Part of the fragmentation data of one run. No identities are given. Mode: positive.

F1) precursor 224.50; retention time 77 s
[
[80.948 98]
[82.945 33]
[90.977 100]
[96.923 13]
[98.919 8]
[106.951 7]
[143.031 9]
[150.012 9]
[158.964 33]
[164.920 14]
[177.059 7]
[191.077 14]
[202.068 18]
[203.053 18]
]

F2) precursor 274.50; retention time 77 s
[
[80.947 100]
[82.944 37]
[90.976 51]
[96.921 12]
[149.024 12]
[150.015 22]
[158.965 38]
[164.922 28]
[191.078 18]
[206.894 18]
[216.923 43]
[218.921 16]
[221.020 23]
[226.953 34]
]

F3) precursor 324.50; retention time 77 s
[
[80.948 100]
[82.946 28]
[90.977 34]
[96.922 19]
[150.013 24]
[164.921 30]
[191.077 77]
[206.896 32]
[208.892 22]
[216.924 93]
[218.921 42]
[221.018 28]
[280.094 55]
[301.144 29]
]

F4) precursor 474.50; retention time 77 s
[
[80.947 15]
[90.976 14]
[150.014 11]
[158.965 31]
[191.077 22]
[206.895 23]
[208.892 16]
[216.923 100]
[218.920 39]
[226.953 63]
[232.900 21]
[342.871 14]
[352.900 16]
[410.857 11]
]

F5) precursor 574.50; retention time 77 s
[
[158.966 27]
[191.078 17]
[206.895 21]
[208.892 14]
[216.923 100]
[218.921 38]
[226.953 85]
[232.898 29]
[264.854 17]
[352.899 15]
[390.802 14]
[392.796 19]
[400.827 14]
[402.825 15]
]

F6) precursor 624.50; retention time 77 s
[
[158.965 25]
[206.895 15]
[216.924 100]
[218.922 34]
[226.954 97]
[232.900 34]
[242.927 15]
[342.871 15]
[352.900 23]
[400.829 19]
[402.827 19]
[410.859 24]
[412.856 15]
[420.889 18]
]

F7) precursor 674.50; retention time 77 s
[
[158.965 23]
[216.924 100]
[218.921 39]
[226.953 99]
[232.898 29]
[352.900 20]
[392.799 18]
[400.829 33]
[402.825 30]
[410.857 34]
[412.857 25]
[420.888 21]
[528.770 20]
[536.805 18]
]

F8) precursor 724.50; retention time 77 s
[
[158.963 22]
[216.922 94]
[218.919 33]
[226.951 100]
[232.896 31]
[392.795 23]
[400.829 26]
[402.825 31]
[410.857 26]
[586.727 21]
[594.759 19]
[596.756 24]
[712.673 19]
[722.701 27]
]

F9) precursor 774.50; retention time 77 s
[
[158.964 22]
[216.923 80]
[218.920 24]
[226.950 100]
[232.897 29]
[392.794 24]
[400.827 24]
[402.827 22]
[410.854 23]
[644.679 21]
[654.715 23]
[664.742 21]
[770.631 31]
[772.634 22]
]

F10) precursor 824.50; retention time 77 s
[
[158.965 21]
[216.923 69]
[218.921 26]
[226.952 100]
[232.898 27]
[410.858 22]
[712.672 21]
[714.671 20]
[780.656 19]
[800.717 20]
[808.717 23]
[818.562 24]
[820.559 21]
[822.559 19]
]

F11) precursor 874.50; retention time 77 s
[
[216.924 61]
[218.921 23]
[226.953 100]
[232.898 26]
[242.927 22]
[850.644 24]
[854.612 22]
[856.660 34]
[858.674 30]
[860.673 30]
[862.654 26]
[864.643 32]
[866.669 32]
[868.701 31]
]

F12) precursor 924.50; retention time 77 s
[
[158.964 21]
[216.924 52]
[226.952 100]
[232.898 25]
[242.926 22]
[906.612 38]
[908.613 33]
[910.602 30]
[912.580 28]
[914.612 34]
[916.643 37]
[918.631 26]
[920.623 27]
[922.616 25]
]

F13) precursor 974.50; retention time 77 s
[
[216.923 49]
[226.952 100]
[232.898 28]
[242.927 30]
[952.591 27]
[954.584 38]
[955.589 26]
[958.563 30]
[960.563 32]
[964.569 30]
[966.559 40]
[968.560 32]
[970.558 27]
[972.564 37]
]

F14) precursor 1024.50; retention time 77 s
[
[216.921 48]
[226.950 100]
[232.896 23]
[242.924 28]
[1001.568 26]
[1003.592 26]
[1004.563 26]
[1006.553 30]
[1009.597 23]
[1010.584 26]
[1012.555 30]
[1014.528 27]
[1020.550 31]
[1022.534 39]
]

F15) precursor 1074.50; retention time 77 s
[
[216.921 46]
[226.950 100]
[1051.555 36]
[1053.586 36]
[1054.591 35]
[1055.566 38]
[1056.555 39]
[1058.557 51]
[1060.550 38]
[1062.514 40]
[1064.557 63]
[1066.550 57]
[1070.520 52]
[1072.525 33]
]

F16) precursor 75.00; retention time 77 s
[
[51.020 8]
[53.001 12]
[53.039 7]
[55.055 12]
[56.966 7]
[58.996 16]
[59.048 100]
[60.053 11]
[61.025 11]
[64.014 10]
[65.038 15]
[68.050 5]
[69.035 8]
[70.062 7]
]

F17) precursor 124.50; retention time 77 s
[
[56.048 16]
[59.050 7]
[64.016 33]
[68.980 6]
[70.065 19]
[72.080 11]
[80.947 100]
[82.944 43]
[84.044 6]
[84.080 94]
[85.084 7]
[90.977 36]
[110.073 6]
[116.069 6]
]

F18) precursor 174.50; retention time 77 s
[
[68.981 9]
[80.947 100]
[82.944 47]
[84.080 20]
[90.977 94]
[93.041 9]
[110.071 21]
[130.086 11]
[151.048 9]
[156.076 10]
[157.088 9]
[169.095 9]
[170.092 13]
[171.101 10]
]

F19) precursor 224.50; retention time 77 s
[
[80.948 100]
[82.945 37]
[90.977 82]
[96.922 17]
[98.920 7]
[106.951 6]
[143.034 7]
[150.015 7]
[158.965 22]
[164.922 11]
[169.986 5]
[191.078 9]
[202.070 14]
[203.056 12]
]

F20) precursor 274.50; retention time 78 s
[
[80.947 100]
[82.944 32]
[90.976 42]
[96.921 14]
[104.106 32]
[150.013 17]
[158.964 21]
[164.920 18]
[191.077 11]
[206.894 14]
[216.924 27]
[218.921 9]
[221.018 76]
[226.953 19]
]

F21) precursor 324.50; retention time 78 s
[
[80.948 43]
[82.945 17]
[90.977 17]
[104.107 13]
[164.921 14]
[191.076 38]
[206.896 22]
[208.893 14]
[216.924 51]
[218.921 25]
[221.020 82]
[280.094 100]
[281.097 19]
[301.145 14]
]

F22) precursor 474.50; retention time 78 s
[
[80.948 17]
[90.977 15]
[150.015 14]
[158.965 31]
[191.077 20]
[206.896 26]
[208.893 17]
[216.924 100]
[218.921 39]
[222.875 12]
[226.953 61]
[232.899 24]
[280.094 16]
[352.901 15]
]

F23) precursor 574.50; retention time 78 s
[
[158.965 22]
[191.078 16]
[206.896 25]
[216.924 100]
[218.921 34]
[226.953 64]
[232.899 27]
[256.823 16]
[264.855 15]
[266.852 14]
[390.801 15]
[392.798 19]
[400.831 16]
[402.828 16]
]

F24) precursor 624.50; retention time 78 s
[
[158.964 22]
[191.077 16]
[206.894 16]
[216.922 100]
[218.920 34]
[226.951 78]
[232.897 34]
[256.821 15]
[266.850 13]
[352.897 18]
[392.796 17]
[400.827 16]
[402.824 16]
[410.856 19]
]

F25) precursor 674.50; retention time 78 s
[
[158.964 21]
[216.923 100]
[218.920 37]
[226.952 85]
[232.898 34]
[392.796 18]
[400.830 29]
[402.825 28]
[410.859 28]
[412.855 19]
[420.886 17]
[528.773 19]
[536.803 17]
[654.720 16]
]

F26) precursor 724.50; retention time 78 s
[
[158.964 23]
[216.923 100]
[218.921 35]
[226.952 94]
[232.897 40]
[390.799 23]
[392.797 29]
[400.831 31]
[402.825 33]
[410.858 23]
[586.732 23]
[596.760 23]
[712.680 23]
[722.702 27]
]

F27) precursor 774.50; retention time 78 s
[
[216.923 97]
[218.920 37]
[226.953 100]
[232.899 33]
[390.801 27]
[392.798 34]
[400.830 32]
[644.686 28]
[654.722 29]
[662.739 26]
[762.600 29]
[768.628 28]
[770.637 38]
[772.636 40]
]

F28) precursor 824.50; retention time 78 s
[
[158.965 24]
[216.923 88]
[218.921 34]
[226.952 100]
[232.897 36]
[392.796 24]
[402.826 23]
[508.712 24]
[808.520 23]
[810.536 27]
[812.530 30]
[818.565 24]
[820.556 28]
[822.561 32]
]

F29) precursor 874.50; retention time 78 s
[
[216.924 70]
[226.953 100]
[232.899 32]
[850.654 30]
[852.632 32]
[854.619 33]
[856.647 38]
[858.675 47]
[859.637 25]
[860.669 27]
[862.647 30]
[864.631 32]
[866.659 33]
[868.671 38]
]

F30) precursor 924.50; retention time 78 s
[
[216.923 68]
[226.952 100]
[232.897 32]
[902.570 30]
[904.590 38]
[906.591 49]
[908.598 46]
[910.605 32]
[911.618 26]
[912.587 45]
[916.635 34]
[918.617 38]
[920.619 34]
[922.614 38]
]

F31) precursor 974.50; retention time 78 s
[
[216.923 66]
[226.952 100]
[232.895 32]
[830.583 34]
[956.539 52]
[958.550 46]
[959.567 36]
[960.546 42]
[962.540 40]
[964.582 43]
[966.559 56]
[968.552 41]
[970.549 29]
[972.552 48]
]

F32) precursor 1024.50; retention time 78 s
[
[216.924 52]
[226.951 100]
[232.898 34]
[242.926 31]
[1002.566 46]
[1003.556 35]
[1004.571 50]
[1008.570 43]
[1012.514 51]
[1014.510 48]
[1016.500 51]
[1017.559 31]
[1018.552 39]
[1022.522 63]
]

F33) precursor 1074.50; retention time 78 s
[
[216.925 57]
[226.953 100]
[1052.558 71]
[1054.552 74]
[1056.560 53]
[1057.521 47]
[1062.548 60]
[1063.549 48]
[1064.482 63]
[1067.544 47]
[1068.521 48]
[1069.529 56]
[1070.527 76]
[1072.515 63]
]

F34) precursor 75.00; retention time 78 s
[
[53.003 34]
[53.042 16]
[54.013 21]
[56.050 13]
[59.050 100]
[60.080 8]
[61.009 8]
[61.028 6]
[64.016 27]
[65.038 9]
[67.023 18]
[69.047 16]
[70.062 6]
[72.080 20]
]

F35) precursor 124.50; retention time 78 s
[
[56.048 13]
[59.051 5]
[64.016 17]
[65.037 6]
[70.065 13]
[72.081 11]
[80.947 100]
[81.029 7]
[82.944 38]
[84.044 7]
[84.080 75]
[90.977 25]
[95.060 6]
[110.009 6]
]

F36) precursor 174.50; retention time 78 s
[
[70.065 18]
[80.948 100]
[82.945 51]
[84.080 15]
[90.977 63]
[96.922 12]
[110.071 30]
[120.004 10]
[130.088 16]
[151.048 10]
[156.078 10]
[157.086 11]
[164.925 9]
[169.092 9]
]

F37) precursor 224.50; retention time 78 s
[
[80.946 100]
[82.944 40]
[90.975 84]
[96.920 21]
[98.917 7]
[143.030 6]
[150.011 8]
[158.962 25]
[164.919 12]
[169.984 7]
[191.075 11]
[202.068 12]
[203.052 36]
[219.082 6]
]

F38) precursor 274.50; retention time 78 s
[
[80.947 78]
[82.945 24]
[86.097 13]
[90.977 27]
[96.922 12]
[104.107 52]
[150.015 14]
[158.965 16]
[206.894 13]
[216.924 25]
[221.020 100]
[222.025 18]
[226.953 14]
[236.994 13]
]

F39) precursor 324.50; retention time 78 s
[
[80.948 39]
[82.945 14]
[90.977 14]
[104.107 19]
[191.076 21]
[198.975 15]
[206.896 14]
[208.892 10]
[216.924 33]
[218.922 15]
[221.019 100]
[222.022 11]
[280.092 89]
[281.096 28]
]

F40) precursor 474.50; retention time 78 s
[
[80.948 19]
[90.977 14]
[158.965 25]
[191.077 20]
[206.895 25]
[208.892 20]
[216.923 100]
[218.921 37]
[221.020 16]
[226.953 54]
[232.899 22]
[256.822 15]
[266.851 15]
[280.094 52]
]

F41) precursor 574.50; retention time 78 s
[
[158.963 19]
[206.894 26]
[208.891 17]
[216.922 100]
[218.919 36]
[226.951 57]
[232.897 27]
[256.821 18]
[264.852 17]
[266.850 16]
[280.092 22]
[390.798 16]
[392.796 21]
[400.826 16]
]

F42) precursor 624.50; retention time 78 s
[
[158.963 23]
[191.076 17]
[206.894 21]
[216.923 100]
[218.920 41]
[226.951 79]
[232.896 43]
[234.894 17]
[256.821 19]
[280.092 18]
[392.795 18]
[400.827 17]
[402.824 17]
[410.856 19]
]

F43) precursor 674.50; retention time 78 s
[
[158.963 20]
[206.892 19]
[216.921 100]
[218.918 38]
[226.950 77]
[232.895 38]
[390.796 20]
[392.793 20]
[400.826 26]
[402.822 29]
[410.856 25]
[412.852 20]
[528.769 21]
[654.714 18]
]

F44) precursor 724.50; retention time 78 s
[
[158.964 21]
[216.923 100]
[218.920 41]
[226.952 88]
[232.898 36]
[390.799 24]
[392.796 31]
[400.826 28]
[402.824 29]
[586.731 26]
[596.761 21]
[712.674 23]
[714.668 22]
[722.703 23]
]

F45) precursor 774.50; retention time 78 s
[
[216.924 100]
[218.920 35]
[226.952 93]
[232.898 33]
[392.795 38]
[400.828 31]
[402.825 31]
[518.742 28]
[644.694 29]
[654.722 31]
[760.609 31]
[762.609 33]
[770.638 39]
[772.634 42]
]

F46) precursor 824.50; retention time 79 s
[
[216.923 97]
[218.921 33]
[226.953 100]
[232.898 44]
[508.715 30]
[702.645 32]
[712.672 29]
[770.641 28]
[808.539 29]
[810.540 61]
[812.527 56]
[818.558 44]
[820.560 53]
[822.561 33]
]

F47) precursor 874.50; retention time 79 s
[
[216.923 86]
[226.951 100]
[232.898 41]
[280.092 29]
[850.626 32]
[852.618 40]
[854.618 37]
[856.630 38]
[858.674 35]
[862.642 39]
[864.597 42]
[866.646 37]
[868.642 41]
[872.647 32]
]

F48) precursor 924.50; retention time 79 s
[
[216.920 71]
[226.950 100]
[232.894 39]
[810.520 34]
[902.573 47]
[904.583 50]
[906.590 65]
[908.600 61]
[910.601 49]
[912.587 45]
[914.574 46]
[916.627 58]
[918.618 35]
[920.607 44]
]

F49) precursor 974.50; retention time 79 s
[
[216.921 77]
[226.951 100]
[830.568 41]
[952.562 41]
[954.537 51]
[956.544 52]
[958.527 63]
[960.552 68]
[962.536 51]
[964.565 66]
[966.560 68]
[968.576 72]
[970.533 59]
[972.548 64]
]

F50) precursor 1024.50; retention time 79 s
[
[216.922 70]
[226.951 100]
[280.091 41]
[1002.533 49]
[1004.478 43]
[1005.556 45]
[1006.490 62]
[1010.511 46]
[1011.552 42]
[1012.491 58]
[1014.507 83]
[1016.508 75]
[1018.503 56]
[1022.557 52]
]

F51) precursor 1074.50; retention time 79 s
[
[216.924 58]
[226.953 100]
[280.094 48]
[1051.555 49]
[1052.578 55]
[1055.523 49]
[1056.563 48]
[1057.528 64]
[1058.505 83]
[1060.525 87]
[1061.515 61]
[1062.482 91]
[1066.485 78]
[1072.483 60]
]

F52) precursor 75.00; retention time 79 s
[
[51.022 5]
[51.986 7]
[53.002 8]
[53.039 7]
[55.054 7]
[58.064 5]
[58.996 5]
[59.050 100]
[60.051 18]
[61.028 5]
[62.026 15]
[64.017 29]
[71.072 16]
[72.086 14]
]

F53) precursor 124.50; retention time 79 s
[
[55.053 3]
[56.049 11]
[58.065 27]
[60.081 14]
[64.015 19]
[68.982 4]
[70.065 9]
[72.079 6]
[80.947 100]
[82.944 30]
[84.080 46]
[90.976 22]
[95.058 4]
[104.106 9]
]

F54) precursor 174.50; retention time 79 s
[
[60.055 10]
[70.064 40]
[80.947 100]
[82.944 43]
[84.080 16]
[90.975 67]
[96.921 10]
[110.071 18]
[113.108 7]
[116.070 14]
[130.091 19]
[138.905 8]
[156.075 10]
[157.081 7]
]

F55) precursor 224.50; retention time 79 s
[
[80.946 100]
[82.944 38]
[90.975 69]
[96.920 20]
[98.918 9]
[150.014 9]
[158.964 22]
[164.920 8]
[191.039 8]
[191.075 7]
[202.069 11]
[203.052 70]
[204.056 12]
[219.081 7]
]

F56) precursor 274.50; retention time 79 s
[
[80.947 67]
[82.944 20]
[86.096 15]
[90.975 20]
[96.920 12]
[104.105 67]
[150.013 11]
[158.963 11]
[206.893 12]
[216.922 20]
[221.017 100]
[222.021 20]
[236.992 15]
[258.109 16]
]

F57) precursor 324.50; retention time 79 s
[
[80.946 39]
[82.943 14]
[90.975 13]
[104.105 23]
[191.074 13]
[198.973 15]
[203.051 17]
[206.892 13]
[216.921 30]
[218.918 14]
[221.016 100]
[222.020 18]
[280.088 89]
[281.093 27]
]

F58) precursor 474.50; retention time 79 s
[
[80.946 19]
[90.975 14]
[150.012 14]
[158.963 23]
[191.073 13]
[206.893 28]
[208.889 19]
[216.921 100]
[218.918 38]
[221.017 24]
[226.950 50]
[232.896 23]
[256.819 16]
[280.091 94]
]

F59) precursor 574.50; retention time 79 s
[
[158.963 20]
[206.892 29]
[208.889 18]
[216.921 100]
[218.919 33]
[226.950 50]
[232.895 28]
[254.821 17]
[256.819 21]
[264.851 17]
[266.847 18]
[280.090 39]
[390.797 17]
[392.796 21]
]

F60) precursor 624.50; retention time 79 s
[
[158.963 20]
[206.893 22]
[208.890 17]
[216.922 100]
[218.919 35]
[226.951 71]
[232.897 37]
[254.823 18]
[256.820 24]
[280.091 45]
[382.766 17]
[392.797 18]
[400.827 19]
[410.855 17]
]

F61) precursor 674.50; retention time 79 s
[
[158.962 18]
[206.892 18]
[216.921 100]
[218.918 36]
[226.950 71]
[232.895 37]
[280.091 25]
[390.799 18]
[392.796 21]
[400.826 26]
[402.823 26]
[410.855 26]
[528.771 19]
[664.745 19]
]

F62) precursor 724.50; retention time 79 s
[
[216.923 100]
[218.921 32]
[226.952 73]
[232.898 35]
[280.093 28]
[390.800 21]
[392.797 25]
[400.828 23]
[402.824 27]
[586.730 21]
[596.763 24]
[702.640 21]
[712.674 25]
[722.709 21]
]

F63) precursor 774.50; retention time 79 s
[
[216.922 100]
[218.921 38]
[226.951 89]
[232.897 43]
[280.091 35]
[392.793 42]
[400.825 31]
[402.827 33]
[760.595 38]
[762.600 40]
[764.597 39]
[768.619 41]
[770.633 49]
[772.629 48]
]

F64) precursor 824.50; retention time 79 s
[
[216.923 97]
[218.920 38]
[226.951 100]
[232.897 48]
[280.092 43]
[392.793 38]
[802.505 35]
[804.494 34]
[808.529 35]
[810.532 46]
[812.531 48]
[818.575 41]
[820.560 45]
[822.561 52]
]

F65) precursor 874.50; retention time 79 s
[
[216.921 86]
[218.918 34]
[226.950 100]
[232.895 47]
[280.091 48]
[800.491 31]
[810.537 39]
[812.529 35]
[850.638 32]
[852.624 35]
[854.621 33]
[856.632 44]
[858.672 43]
[862.645 34]
]

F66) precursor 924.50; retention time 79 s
[
[216.923 78]
[226.950 100]
[280.092 63]
[902.565 51]
[904.562 77]
[906.591 88]
[908.604 71]
[910.598 68]
[912.595 65]
[914.573 55]
[916.628 64]
[918.611 78]
[920.610 47]
[922.593 54]
]

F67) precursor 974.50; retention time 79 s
[
[216.923 79]
[226.952 100]
[232.897 47]
[280.093 64]
[830.579 56]
[838.616 47]
[952.548 46]
[954.534 63]
[956.521 59]
[958.528 79]
[962.531 63]
[964.562 80]
[966.554 88]
[968.559 52]
]

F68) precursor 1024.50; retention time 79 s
[
[216.923 68]
[226.952 89]
[280.095 61]
[1002.526 50]
[1004.474 68]
[1008.460 48]
[1009.531 58]
[1010.507 57]
[1012.516 100]
[1014.500 97]
[1016.509 80]
[1018.492 64]
[1020.484 77]
[1022.514 70]
]

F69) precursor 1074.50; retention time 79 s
[
[216.923 55]
[226.953 85]
[280.091 76]
[810.535 54]
[1052.554 75]
[1053.522 81]
[1054.449 57]
[1055.524 65]
[1056.518 100]
[1064.454 80]
[1065.537 52]
[1070.506 79]
[1071.561 58]
[1072.445 60]
]

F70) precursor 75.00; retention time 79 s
[
[53.003 16]
[53.019 8]
[53.041 11]
[55.052 11]
[56.052 26]
[58.064 11]
[59.048 100]
[60.057 20]
[61.031 6]
[62.025 6]
[62.524 9]
[64.013 7]
[65.034 17]
[72.083 17]
]

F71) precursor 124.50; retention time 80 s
[
[56.048 13]
[58.064 37]
[59.071 6]
[60.080 25]
[64.014 21]
[70.064 10]
[80.947 100]
[81.030 6]
[82.944 30]
[84.046 6]
[84.080 46]
[90.975 22]
[104.106 27]
[120.001 5]
]

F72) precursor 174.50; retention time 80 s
[
[60.055 16]
[70.065 91]
[80.948 100]
[82.945 44]
[84.081 13]
[90.977 53]
[96.923 8]
[110.071 19]
[116.071 21]
[130.093 20]
[134.020 10]
[137.070 9]
[138.054 7]
[158.092 13]
]

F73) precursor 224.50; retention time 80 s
[
[80.946 100]
[82.944 37]
[90.975 62]
[96.921 20]
[98.918 9]
[104.991 9]
[150.013 8]
[158.963 17]
[191.038 8]
[191.073 8]
[202.066 15]
[203.051 92]
[204.056 29]
[219.081 14]
]

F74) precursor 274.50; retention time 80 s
[
[80.946 46]
[82.944 17]
[86.096 25]
[90.976 14]
[96.921 9]
[104.105 67]
[104.991 9]
[125.000 9]
[203.054 13]
[216.924 12]
[221.018 100]
[222.023 22]
[236.994 18]
[258.112 17]
]

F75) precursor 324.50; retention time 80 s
[
[80.946 35]
[82.944 13]
[90.975 11]
[104.105 22]
[191.041 12]
[198.974 14]
[203.051 43]
[206.893 11]
[216.921 27]
[218.919 12]
[221.017 100]
[222.022 11]
[280.090 83]
[281.094 24]
]

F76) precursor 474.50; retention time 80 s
[
[80.946 16]
[90.975 11]
[158.964 18]
[206.894 23]
[208.891 17]
[216.923 79]
[218.921 31]
[221.018 26]
[226.951 34]
[232.898 19]
[256.820 12]
[280.092 100]
[281.097 12]
[296.067 11]
]

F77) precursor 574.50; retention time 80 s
[
[203.051 19]
[206.893 30]
[208.891 21]
[216.921 100]
[218.918 35]
[226.950 47]
[232.896 28]
[254.821 19]
[256.818 25]
[264.851 21]
[266.848 19]
[280.090 54]
[392.794 25]
[400.827 19]
]

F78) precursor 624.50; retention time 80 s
[
[191.040 19]
[203.052 37]
[206.893 25]
[216.921 100]
[218.919 36]
[226.950 63]
[232.896 39]
[234.892 19]
[254.822 21]
[256.819 25]
[264.852 19]
[266.848 18]
[280.091 60]
[392.794 20]
]

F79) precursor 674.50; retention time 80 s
[
[203.052 35]
[206.894 22]
[216.922 100]
[218.920 36]
[226.951 64]
[232.896 37]
[280.093 39]
[392.798 25]
[400.827 26]
[402.825 26]
[410.856 28]
[412.853 19]
[528.769 19]
[654.714 20]
]

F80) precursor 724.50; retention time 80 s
[
[203.052 48]
[216.923 100]
[218.919 35]
[226.952 75]
[232.897 39]
[280.092 38]
[392.797 27]
[400.828 25]
[402.821 28]
[586.730 29]
[596.765 24]
[702.649 24]
[712.680 30]
[714.673 27]
]

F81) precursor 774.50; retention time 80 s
[
[203.053 58]
[216.922 100]
[218.918 30]
[226.952 72]
[232.896 37]
[280.093 44]
[392.795 42]
[400.827 29]
[402.827 29]
[644.685 33]
[654.722 31]
[760.597 34]
[770.630 39]
[772.627 42]
]

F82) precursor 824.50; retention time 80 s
[
[203.051 55]
[216.921 100]
[226.950 90]
[232.896 48]
[280.090 57]
[712.670 37]
[760.601 40]
[808.530 44]
[810.533 56]
[812.527 43]
[816.517 46]
[818.566 49]
[820.563 42]
[822.550 52]
]

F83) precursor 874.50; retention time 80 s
[
[203.052 68]
[216.921 100]
[226.951 99]
[232.895 59]
[280.090 62]
[808.525 44]
[810.525 48]
[850.636 42]
[852.621 44]
[854.617 39]
[856.610 62]
[860.666 44]
[862.621 45]
[864.631 42]
]

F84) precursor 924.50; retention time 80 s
[
[216.922 86]
[226.951 100]
[280.094 72]
[812.526 54]
[838.591 52]
[904.577 70]
[906.602 55]
[908.604 77]
[910.579 60]
[912.576 65]
[914.573 63]
[916.637 67]
[918.637 72]
[920.603 70]
]

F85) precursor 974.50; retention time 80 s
[
[216.923 99]
[226.952 100]
[280.091 77]
[838.613 59]
[952.531 82]
[954.530 95]
[958.538 83]
[960.534 68]
[962.541 92]
[964.547 92]
[966.564 89]
[968.553 73]
[970.529 61]
[972.556 75]
]

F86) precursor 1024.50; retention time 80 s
[
[216.920 58]
[226.950 71]
[280.090 72]
[830.583 45]
[1004.454 47]
[1006.460 45]
[1010.479 44]
[1012.494 62]
[1014.490 79]
[1016.495 67]
[1018.475 57]
[1020.482 62]
[1022.496 100]
[1024.512 100]
]

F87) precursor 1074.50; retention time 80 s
[
[226.951 58]
[280.091 56]
[808.505 65]
[1051.544 58]
[1052.571 67]
[1053.531 55]
[1054.504 57]
[1056.493 74]
[1060.444 56]
[1062.445 55]
[1064.489 82]
[1066.469 63]
[1068.486 100]
[1072.454 60]
]

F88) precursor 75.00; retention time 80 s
[
[53.002 39]
[53.020 16]
[55.052 10]
[56.048 26]
[57.037 15]
[59.048 100]
[60.080 17]
[62.021 31]
[63.014 28]
[64.012 32]
[65.038 9]
[69.031 7]
[70.062 11]
[72.078 13]
]

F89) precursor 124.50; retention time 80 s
[
[56.049 11]
[58.064 37]
[59.071 5]
[60.080 39]
[64.015 18]
[67.054 7]
[70.065 13]
[72.079 7]
[80.946 100]
[82.944 33]
[84.080 47]
[90.975 30]
[96.077 6]
[104.105 57]
]

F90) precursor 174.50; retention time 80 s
[
[60.056 18]
[70.065 100]
[80.948 61]
[82.945 30]
[84.081 12]
[85.029 10]
[90.978 40]
[96.923 9]
[110.072 17]
[116.072 34]
[130.097 22]
[137.070 10]
[138.053 11]
[158.093 15]
]

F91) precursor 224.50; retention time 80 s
[
[80.946 77]
[82.944 29]
[90.975 42]
[96.920 14]
[104.990 14]
[143.031 7]
[150.013 7]
[158.964 13]
[191.039 10]
[202.069 12]
[203.052 100]
[204.057 40]
[205.058 13]
[219.083 12]
]

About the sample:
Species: Homo sapiens
Mass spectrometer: TripleTOF 5600+
Sample: clinical group: NASH without carcinoma; method: SWATH positive mode; material: serum
Dataset: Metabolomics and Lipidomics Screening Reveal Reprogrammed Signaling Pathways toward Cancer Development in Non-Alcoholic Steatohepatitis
